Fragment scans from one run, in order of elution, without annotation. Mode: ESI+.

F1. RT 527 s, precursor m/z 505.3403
**+++, 30-100%** 505.333
**++, 10-30%** 102.062; 176.060; 184.977; 196.111; 211.138; 259.119; 267.158; 297.015; 315.077; 331.186; 337.171; 367.241; 373.349; 414.197; 418.514; 421.197; 447.295; 460.302; 486.341; 502.386; 503.310

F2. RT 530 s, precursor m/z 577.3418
**+++, 30-100%** 108.097; 149.090; 168.937; 186.956; 198.948; 240.957; 242.952; 277.212; 345.198; 411.122; 411.149; 489.349; 577.348
**++, 10-30%** 222.076; 243.954; 250.135; 360.208; 375.303; 409.126; 410.154; 517.317; 574.396

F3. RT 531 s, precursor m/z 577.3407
**+++, 30-100%** 168.936; 240.956; 242.954; 574.425
**++, 10-30%** 97.099; 108.915; 128.859; 145.118; 170.936; 186.947; 189.962; 219.771; 222.944; 241.958; 409.148; 411.141; 552.616; 575.371
**+, 0-10%** 173.007; 225.066; 429.275; 529.327

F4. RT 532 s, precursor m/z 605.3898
**+++, 30-100%** 537.393; 538.385; 603.405
**++, 10-30%** 165.084; 220.170; 229.987; 264.138; 299.038; 299.067; 301.025; 319.175; 337.128; 400.974; 451.422; 476.942; 512.061; 537.450; 540.360; 541.430; 558.414; 583.379; 601.369

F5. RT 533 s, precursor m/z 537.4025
**+++, 30-100%** 127.042; 318.796; 369.202; 370.216; 423.379; 469.789; 535.327
**++, 10-30%** 214.073; 276.937; 277.196; 282.342; 300.721; 301.813; 367.909; 372.213; 410.928; 430.303; 433.679; 470.289; 511.728; 522.309; 535.368

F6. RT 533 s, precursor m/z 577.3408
**+++, 30-100%** 240.957; 242.954; 410.148; 411.136
**++, 10-30%** 51.010; 120.117; 139.071; 168.937; 170.935; 181.221; 186.949; 187.943; 196.949; 222.948; 226.937; 241.969; 298.272; 347.149; 409.145; 574.388; 574.498; 575.405

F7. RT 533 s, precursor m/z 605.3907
**+++, 30-100%** 537.393; 538.393
**++, 10-30%** 129.986; 133.086; 190.121; 241.121; 251.131; 270.264; 340.205; 403.230; 457.898; 458.256; 482.815; 487.326; 539.025; 539.379; 540.402; 561.400; 568.909; 603.368; 603.410; 603.467

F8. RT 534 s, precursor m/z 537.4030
**+++, 30-100%** 310.803; 369.206; 370.215; 529.410
**++, 10-30%** 155.155; 196.167; 224.849; 270.035; 296.361; 334.080; 353.298; 361.384; 365.078; 371.221; 378.375; 392.834; 437.971; 455.372; 460.726; 471.131; 503.977; 531.577

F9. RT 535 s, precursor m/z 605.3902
**+++, 30-100%** 537.389; 538.395; 539.383; 603.417; 605.392
**++, 10-30%** 169.929; 175.129; 211.891; 250.163; 285.007; 298.214; 340.300; 395.256; 403.182; 439.213; 529.804; 539.415; 563.425; 567.490; 602.547; 603.397; 603.489

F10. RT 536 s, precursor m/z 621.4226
**+++, 30-100%** 240.958; 242.956; 411.143; 577.329; 578.334; 579.329; 621.419
**++, 10-30%** 111.042; 168.941; 170.936; 172.937; 186.913; 197.953; 241.954; 409.144; 410.151; 412.151; 413.135; 521.231; 545.341; 581.327; 619.413

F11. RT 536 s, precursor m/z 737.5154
**+++, 30-100%** 118.093; 158.964; 158.981; 222.132; 504.304; 506.335; 525.338; 532.327; 537.395; 560.377; 567.362; 649.478; 679.417; 691.449; 700.444; 730.053; 734.531; 735.458; 735.493
**++, 10-30%** 467.204; 734.464; 735.893

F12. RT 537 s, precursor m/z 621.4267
**+++, 30-100%** 240.958; 242.955; 577.332; 578.336; 579.330; 621.419
**++, 10-30%** 114.094; 120.083; 168.938; 170.929; 178.945; 186.944; 230.915; 241.960; 295.950; 409.143; 410.158; 413.150; 529.974; 567.064; 576.368; 618.470

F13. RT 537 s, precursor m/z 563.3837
**+++, 30-100%** 46.037; 171.052; 198.224; 290.175; 331.213; 468.500; 551.793; 558.348; 560.397; 561.311; 561.391
**++, 10-30%** 167.090; 320.147; 342.776; 361.183; 451.257; 473.355; 487.322; 505.341; 523.369; 550.695; 561.502

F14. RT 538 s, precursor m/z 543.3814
**+++, 30-100%** 540.399; 541.332; 541.393
**++, 10-30%** 45.918; 109.105; 153.023; 162.930; 184.112; 239.005; 263.172; 390.278; 437.147; 479.824; 487.326; 488.324; 509.142; 512.300; 516.390; 540.344; 541.365; 541.453; 543.374

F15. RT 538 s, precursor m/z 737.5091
**+++, 30-100%** 158.962; 649.466; 735.505; 737.501
**++, 10-30%** 117.096; 120.834; 123.105; 220.220; 223.139; 227.966; 254.120; 341.219; 345.212; 425.244; 443.331; 447.212; 482.190; 597.389; 721.132; 721.987; 734.568; 735.964

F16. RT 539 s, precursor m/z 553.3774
**+++, 30-100%** 145.980; 216.069; 257.102; 282.061; 296.330; 298.341; 299.370; 300.356; 313.176; 313.211; 315.169; 337.252; 390.431; 406.441; 441.267; 466.236; 550.622; 551.026; 551.369; 551.630
**++, 10-30%** 172.116; 257.143

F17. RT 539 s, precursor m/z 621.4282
**+++, 30-100%** 240.961; 242.954; 411.144; 577.328; 578.331; 579.333; 619.416
**++, 10-30%** 79.901; 140.038; 168.938; 170.934; 186.946; 241.958; 243.971; 324.154; 409.146; 410.150; 412.142; 522.508; 537.399; 580.337; 618.407

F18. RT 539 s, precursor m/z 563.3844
**+++, 30-100%** 295.926; 527.429; 561.403
**++, 10-30%** 169.061; 204.104; 214.160; 267.256; 279.191; 296.227; 310.193; 319.104; 351.240; 367.215; 378.215; 418.238; 428.278; 431.770; 449.272; 463.366; 523.441; 558.959; 561.343

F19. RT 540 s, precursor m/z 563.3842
**+++, 30-100%** 563.378
**++, 10-30%** 212.135; 300.228; 465.236; 561.401; 561.863
**+, 0-10%** 121.095; 131.060; 153.166; 158.969; 171.112; 321.202; 371.250; 477.308; 477.478; 491.434; 500.200; 505.321; 521.468; 548.423; 560.349; 561.320

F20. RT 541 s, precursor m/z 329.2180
**+++, 30-100%** 45.904; 84.926; 91.073; 143.000; 158.095; 162.938; 181.090; 182.941; 192.983; 196.106; 210.968; 217.007; 240.136; 240.272; 247.016; 258.115; 313.191; 325.127; 327.075; 327.172; 327.244; 327.381

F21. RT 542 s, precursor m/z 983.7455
**+++, 30-100%** 537.392; 538.393
**++, 10-30%** 469.322; 539.393
**+, 0-10%** 117.098; 186.152; 260.287; 265.961; 329.164; 330.180; 409.090; 470.336; 471.101; 471.334; 536.131; 540.393; 591.871; 947.756; 981.145

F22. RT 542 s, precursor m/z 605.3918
**+++, 30-100%** 537.389; 538.394; 539.391
**++, 10-30%** 158.104; 253.103; 257.175; 268.155; 291.142; 315.194; 407.224; 472.883; 540.384; 562.372; 603.386
**+, 0-10%** 159.092; 378.878; 396.991; 462.227; 500.881; 561.353; 567.457; 603.431

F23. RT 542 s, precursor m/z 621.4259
**+++, 30-100%** 168.938; 240.959; 242.958; 409.148; 411.144; 577.334; 578.335; 579.331; 621.418
**++, 10-30%** 170.936; 222.946; 241.962; 242.216; 243.960; 311.280; 410.156; 537.394; 563.373; 579.262; 580.332; 581.340; 619.414

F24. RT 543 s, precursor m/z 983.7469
**+++, 30-100%** 537.394
**++, 10-30%** 469.327; 538.395; 539.395
**+, 0-10%** 158.966; 200.950; 226.948; 295.282; 439.325; 467.784; 468.279; 469.368; 470.329; 475.109; 496.023; 540.393

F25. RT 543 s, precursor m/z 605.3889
**+++, 30-100%** 537.392; 538.393
**++, 10-30%** 355.066; 369.208; 537.292; 539.396; 566.707; 603.404
**+, 0-10%** 94.066; 129.984; 132.996; 141.050; 149.036; 226.957; 305.680; 313.204; 315.052; 333.160; 339.214; 363.023; 496.214; 537.324

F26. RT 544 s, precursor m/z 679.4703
**+++, 30-100%** 163.124; 252.880; 317.048; 458.268; 495.267; 496.320; 506.338; 538.392; 543.190; 574.356; 607.397; 609.400; 621.418; 627.734; 630.355; 648.366; 664.472; 676.612; 677.446; 677.505; 677.762; 677.964

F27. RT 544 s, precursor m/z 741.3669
**+++, 30-100%** 158.965; 200.954; 226.954; 263.116; 287.151; 537.403; 538.321; 737.511; 738.500
**++, 10-30%** 197.105; 229.082; 252.858; 271.276; 293.220; 471.035; 521.366; 538.414; 687.141; 709.674; 737.983; 739.227; 739.822

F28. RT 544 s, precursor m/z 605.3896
**+++, 30-100%** 537.387; 538.398
**++, 10-30%** 539.396
**+, 0-10%** 154.959; 164.951; 261.135; 262.207; 270.188; 352.404; 356.338; 369.173; 369.200; 390.254; 422.252; 531.141; 537.135; 540.393; 547.499; 563.457; 603.386; 603.441; 603.479

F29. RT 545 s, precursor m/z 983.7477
**+++, 30-100%** 469.324; 537.391; 538.395
**++, 10-30%** 158.958; 189.012; 242.863; 265.958; 334.349; 351.232; 412.465; 465.548; 476.924; 512.335; 537.890; 539.392; 911.088; 958.285; 981.604
**+, 0-10%** 480.560; 537.181; 785.041; 926.605

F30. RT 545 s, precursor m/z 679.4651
**+++, 30-100%** 166.072; 206.986; 240.132; 243.937; 313.193; 336.080; 377.217; 383.142; 389.271; 476.311; 522.849; 537.395; 551.338; 582.373; 608.396; 609.409; 634.755; 639.422; 668.081; 677.404; 677.437; 677.943

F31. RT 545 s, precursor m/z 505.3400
**+++, 30-100%** 115.037; 127.037; 146.929; 172.058; 184.882; 185.882; 186.904; 233.161; 244.946; 249.194; 252.763; 267.180; 300.966; 359.203; 360.747; 450.335; 461.884; 474.788; 500.390; 503.297; 503.337; 503.418

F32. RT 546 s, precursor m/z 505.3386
**+++, 30-100%** 90.987; 109.096; 123.118; 129.989; 174.150; 184.891; 206.889; 209.796; 217.118; 219.057; 219.859; 238.857; 262.104; 269.094; 285.817; 369.828; 392.089; 410.246; 432.365; 437.233; 484.268; 503.298

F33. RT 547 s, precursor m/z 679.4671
**+++, 30-100%** 226.944; 495.257; 679.457
**++, 10-30%** 135.008; 146.912; 150.119; 220.994; 242.916; 263.194; 344.801; 354.219; 383.133; 496.267; 551.339; 597.407; 608.410; 622.326; 650.406; 676.369; 676.476; 677.084; 677.824

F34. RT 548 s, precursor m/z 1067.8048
**+++, 30-100%** 313.178; 553.388; 554.387
**++, 10-30%** 94.975; 226.948; 263.201; 276.934; 537.389; 537.404; 538.407; 555.383
**+, 0-10%** 265.953; 314.185; 388.927; 419.794; 429.672; 447.911; 527.045; 556.623; 600.023; 803.384; 937.740

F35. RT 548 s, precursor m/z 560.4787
**+++, 30-100%** 111.118; 120.978; 128.954; 182.891; 214.898; 240.951; 254.161; 254.860; 266.885; 293.081; 316.177; 389.194; 424.202; 465.936; 490.869; 491.500; 504.335; 508.954; 522.372; 523.255; 539.542; 557.493

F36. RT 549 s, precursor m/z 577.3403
**+++, 30-100%** 168.938; 170.940; 240.956; 242.957; 409.154; 411.149; 577.346
**++, 10-30%** 171.153; 173.115; 191.003; 194.956; 222.952; 238.902; 241.959; 276.159; 309.331; 331.922; 337.918; 367.108; 435.039; 557.304; 573.542

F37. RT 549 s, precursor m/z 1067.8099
**+++, 30-100%** 313.179; 553.387; 554.386
**++, 10-30%** 158.964; 314.175; 315.183; 555.386
**+, 0-10%** 175.952; 257.082; 283.222; 306.896; 312.184; 330.897; 374.894; 507.665; 521.531; 537.389; 538.407; 539.382; 551.325; 553.744; 686.417

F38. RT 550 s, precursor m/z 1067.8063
**+++, 30-100%** 313.179; 553.386; 554.385
**++, 10-30%** 314.185; 537.384; 555.396
**+, 0-10%** 226.951; 263.190; 263.214; 265.966; 276.917; 313.085; 315.190; 414.895; 451.824; 504.652; 538.393; 539.389; 556.285; 594.803; 703.451; 751.716

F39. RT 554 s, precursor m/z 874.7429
**+++, 30-100%** 432.813; 513.720; 528.737; 537.388; 538.403
**++, 10-30%** 68.022; 139.913; 158.966; 209.961; 216.930; 223.927; 231.151; 248.096; 428.789; 497.204; 537.293; 539.374; 539.413; 541.560; 557.098; 567.794; 675.661

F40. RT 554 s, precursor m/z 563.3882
**+++, 30-100%** 107.964; 112.106; 129.071; 158.971; 258.847; 292.774; 396.789; 397.209; 451.765; 459.753; 469.302; 487.335; 528.614; 529.003; 542.626; 561.419; 563.382
**++, 10-30%** 245.719; 284.813; 331.303; 375.843; 416.734

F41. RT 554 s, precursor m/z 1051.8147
**+++, 30-100%** 537.393; 538.395
**++, 10-30%** 540.403
**+, 0-10%** 129.053; 226.955; 228.941; 288.993; 313.184; 319.762; 320.293; 354.092; 380.759; 387.190; 435.189; 488.936; 536.237; 537.467; 539.396; 540.926; 619.981; 676.029; 776.218

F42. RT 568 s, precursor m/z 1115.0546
**+++, 30-100%** 67.082; 194.035; 196.033
**++, 10-30%** 90.896; 103.023; 104.076; 128.825; 164.976; 174.011; 178.025; 192.024; 195.034; 202.010; 226.963; 576.920; 579.275; 718.476; 808.281; 819.187; 882.054; 936.994; 1044.797

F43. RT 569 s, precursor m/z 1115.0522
**+++, 30-100%** 194.033; 196.033
**++, 10-30%** 116.107; 158.974; 193.118; 195.046; 197.039; 715.274; 851.545; 923.466; 1023.956
**+, 0-10%** 152.991; 178.012; 193.024; 602.912; 713.083; 749.730; 840.482; 923.023; 943.984; 985.512; 1001.982

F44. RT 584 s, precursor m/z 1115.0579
**+++, 30-100%** 194.034; 196.032
**++, 10-30%** 150.986; 174.979; 178.012; 194.074; 197.029; 199.066; 202.010; 204.027; 226.945; 313.190; 710.720; 755.617; 855.528; 894.025; 945.049; 955.135; 961.518; 977.892; 977.998; 1025.193

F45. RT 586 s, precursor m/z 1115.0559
**+++, 30-100%** 194.035; 196.034
**++, 10-30%** 172.829; 192.016; 196.087; 202.020; 204.030; 206.031; 211.999; 296.368; 383.775; 400.796; 453.501; 623.187; 691.402; 761.138; 889.545; 891.451; 898.238; 958.054; 980.117
**+, 0-10%** 488.254

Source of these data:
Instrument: maXis
Preparation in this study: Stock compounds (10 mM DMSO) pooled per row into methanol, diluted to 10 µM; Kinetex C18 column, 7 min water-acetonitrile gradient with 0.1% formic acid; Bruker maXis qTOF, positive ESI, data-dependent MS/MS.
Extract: methanol
Run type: standard
Dose: 10 µM
Project: NIH Pharmacologically Active Library
MassIVE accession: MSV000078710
